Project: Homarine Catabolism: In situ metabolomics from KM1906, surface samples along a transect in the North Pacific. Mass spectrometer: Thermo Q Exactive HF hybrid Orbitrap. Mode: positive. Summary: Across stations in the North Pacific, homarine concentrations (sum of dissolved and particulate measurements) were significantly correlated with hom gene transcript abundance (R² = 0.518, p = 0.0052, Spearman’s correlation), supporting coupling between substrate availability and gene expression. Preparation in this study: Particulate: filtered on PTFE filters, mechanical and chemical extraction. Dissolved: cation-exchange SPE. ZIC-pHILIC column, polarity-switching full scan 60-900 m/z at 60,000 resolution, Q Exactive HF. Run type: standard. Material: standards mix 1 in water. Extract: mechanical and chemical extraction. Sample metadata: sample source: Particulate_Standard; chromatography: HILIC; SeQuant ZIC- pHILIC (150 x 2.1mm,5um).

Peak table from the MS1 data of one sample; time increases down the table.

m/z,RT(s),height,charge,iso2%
101.060,5,7.1e4,-,-
115.076,5,6.0e4,-,-
99.045,5,5.8e4,-,-
184.030,6,1.0e5,-,-
89.072,6,9.6e4,-,-
71.050,6,9.6e4,-,-
150.128,6,8.8e4,-,-
227.333,7,1.1e5,-,-
273.127,7,9.4e4,-,-
83.086,7,5.7e4,-,-
199.181,7,5.7e4,-,-
125.096,7,5.1e4,-,-
138.055,7,4.8e4,-,-
128.144,7,4.4e4,-,-
111.039,8,1.1e5,-,-
95.069,9,3.8e4,-,-
310.061,9,2.9e4,-,-
117.114,9,2.6e4,-,-
255.075,9,2.4e4,-,-
408.146,10,8.5e4,-,-
436.342,10,8.3e4,1,-
257.153,10,7.4e4,-,-
397.166,10,7.2e4,-,-
410.162,10,6.7e4,-,-
708.512,10,5.6e4,1,-
312.229,10,5.2e4,-,-
423.157,10,5.2e4,-,-
286.213,10,4.4e4,-,-
270.148,10,4.3e4,-,-
273.254,10,4.0e4,-,-
149.014,10,3.9e4,-,-
107.967,10,3.4e4,-,-
132.121,10,3.2e4,-,-
368.098,10,3.0e4,-,-
128.954,10,3.0e4,-,-
123.117,10,2.9e4,-,-
165.139,10,2.5e4,-,-
460.270,10,2.4e4,-,-
289.248,10,1.1e5,-,-
382.130,10,7.3e4,-,-
157.170,10,4.6e4,-,-
144.077,10,3.6e4,-,-
208.191,10,3.4e4,-,-
493.328,10,3.2e4,-,-
428.276,10,3.0e4,-,-
358.201,11,9.0e4,-,-
136.022,11,8.9e4,-,-
338.056,11,4.2e4,-,-
432.388,11,3.9e4,-,-
165.991,11,3.7e4,-,-
381.384,11,3.3e4,-,-
105.070,11,3.1e4,-,-
288.113,12,4.6e4,-,-
108.081,13,9.6e4,-,-
130.065,14,4.8e4,-,-
178.123,16,3.8e4,-,-
382.083,17,3.1e4,-,-
356.280,17,2.5e4,-,-
191.128,17,2.5e4,-,-
370.139,17,2.3e4,-,-
270.038,18,3.7e4,-,-
62.982,18,2.9e4,-,-
427.141,18,2.7e4,-,-
178.986,20,8.6e4,-,-
325.081,20,3.6e4,-,-
318.028,20,2.9e4,-,-
88.113,21,7.9e4,-,-
158.986,21,2.9e4,-,-
154.123,21,2.7e4,-,-
136.112,22,2.9e4,-,-
186.953,24,2.4e4,-,-
302.306,25,2.4e4,-,-
239.149,26,2.5e4,-,-
164.971,27,3.8e4,-,-
181.014,27,3.6e4,-,-
438.379,27,2.9e4,-,-
158.097,27,2.9e4,-,-
203.184,28,2.5e4,-,-
185.173,29,3.6e4,-,-
122.547,29,3.4e4,-,-
60.058,30,3.2e4,-,-
91.051,30,2.5e4,-,-
73.533,30,2.4e4,-,-
339.088,31,3.8e4,-,-
91.030,35,1.1e5,-,-
141.983,35,5.1e4,-,-
209.013,36,6.1e4,-,-
65.027,37,2.5e4,-,-
469.939,37,2.5e4,-,-
156.991,38,7.0e4,-,-
94.547,38,4.0e4,-,-
214.984,39,3.7e4,-,-
165.071,40,2.7e4,-,-
180.982,41,4.2e4,-,-
284.295,42,3.2e4,-,-
474.894,42,2.7e4,-,-
227.329,44,2.5e4,-,-
314.147,47,2.7e4,-,-
400.888,48,2.7e4,-,-
124.112,49,2.4e4,-,-
139.988,51,1.2e5,-,-
369.429,51,2.4e4,-,-
94.546,52,5.4e4,-,-
200.968,52,2.6e4,-,-
137.107,57,3.0e4,-,-
133.064,57,2.4e4,-,-
104.037,58,3.3e4,-,-
337.330,58,2.4e4,-,-
122.547,59,3.5e4,-,-
264.160,60,2.3e4,-,-
398.994,61,2.8e4,-,-
107.061,69,3.1e4,-,-
227.321,69,2.5e4,-,-
246.243,71,2.7e4,-,-
95.050,72,4.5e4,-,-
82.053,72,2.8e4,-,-
122.547,74,2.7e4,-,-
256.166,77,2.4e4,-,-
112.076,80,1.2e5,-,-
103.051,80,2.8e4,-,-
153.077,80,2.4e4,-,-
169.002,81,3.5e4,-,-
569.098,82,9.2e4,1,-
187.126,82,2.6e4,-,-
334.310,82,2.6e4,-,-
650.181,82,2.5e4,-,-
502.161,85,3.9e4,-,-
292.154,85,3.3e4,-,-
474.129,85,2.7e4,-,-
205.086,85,2.7e4,-,-
466.176,86,6.3e4,-,-
453.048,86,3.7e4,-,-
536.166,86,3.4e4,-,-
151.042,86,3.1e4,-,-
237.061,86,3.0e4,-,-
608.169,87,7.0e4,-,-
105.037,87,5.7e4,-,-
61.011,87,4.6e4,-,-
370.136,87,1.1e5,1,-
342.106,87,9.7e4,-,-
476.144,87,8.8e4,-,-
488.181,87,8.4e4,1,-
261.243,87,3.0e4,-,-
271.275,88,4.6e4,-,-
182.118,88,4.0e4,-,-
262.144,88,2.7e4,-,-
356.280,88,2.4e4,-,-
393.286,89,4.7e4,-,-
211.108,90,2.4e4,-,-
255.159,91,4.8e4,-,-
105.070,91,4.3e4,-,-
300.217,92,5.8e4,-,-
445.234,94,1.2e5,1,-
194.997,94,5.5e4,-,-
311.098,94,3.8e4,-,-
333.080,94,2.7e4,-,-
473.958,94,2.6e4,-,-
316.212,95,8.1e4,-,-
121.029,95,6.1e4,-,-
283.118,95,3.9e4,-,-
267.123,95,3.9e4,-,-
376.306,95,2.9e4,-,-
153.127,95,2.6e4,-,-
185.154,96,2.7e4,-,-
151.112,96,2.6e4,-,-
211.169,97,3.0e4,-,-
191.164,98,4.5e4,-,-
234.185,98,4.1e4,-,-
183.078,98,3.4e4,-,-
197.154,98,2.9e4,-,-
121.101,98,2.8e4,-,-
96.045,99,7.4e4,-,-
448.233,99,5.9e4,1,-
123.056,99,4.3e4,-,-
164.136,99,4.3e4,-,-
107.061,99,4.1e4,-,-
106.066,99,3.6e4,-,-
70.041,99,3.5e4,-,-
460.270,99,3.2e4,-,-
144.081,99,3.1e4,-,-
453.069,99,3.0e4,-,-
419.170,99,3.0e4,-,-
172.170,99,2.9e4,-,-
137.057,99,2.8e4,-,-
157.122,99,2.8e4,-,-
220.100,100,1.1e5,-,-
109.102,100,5.7e4,-,-
204.123,100,4.4e4,-,-
181.122,100,3.5e4,-,-
234.134,100,3.5e4,-,-
97.051,100,2.9e4,-,-
420.202,100,2.9e4,-,-
150.128,100,2.4e4,-,-
281.051,100,2.4e4,-,-
217.107,100,9.8e4,-,-
299.062,100,9.5e4,-,-
151.042,100,6.1e4,-,-
346.063,100,5.9e4,-,-
111.081,100,4.7e4,-,-
183.138,100,4.2e4,-,-
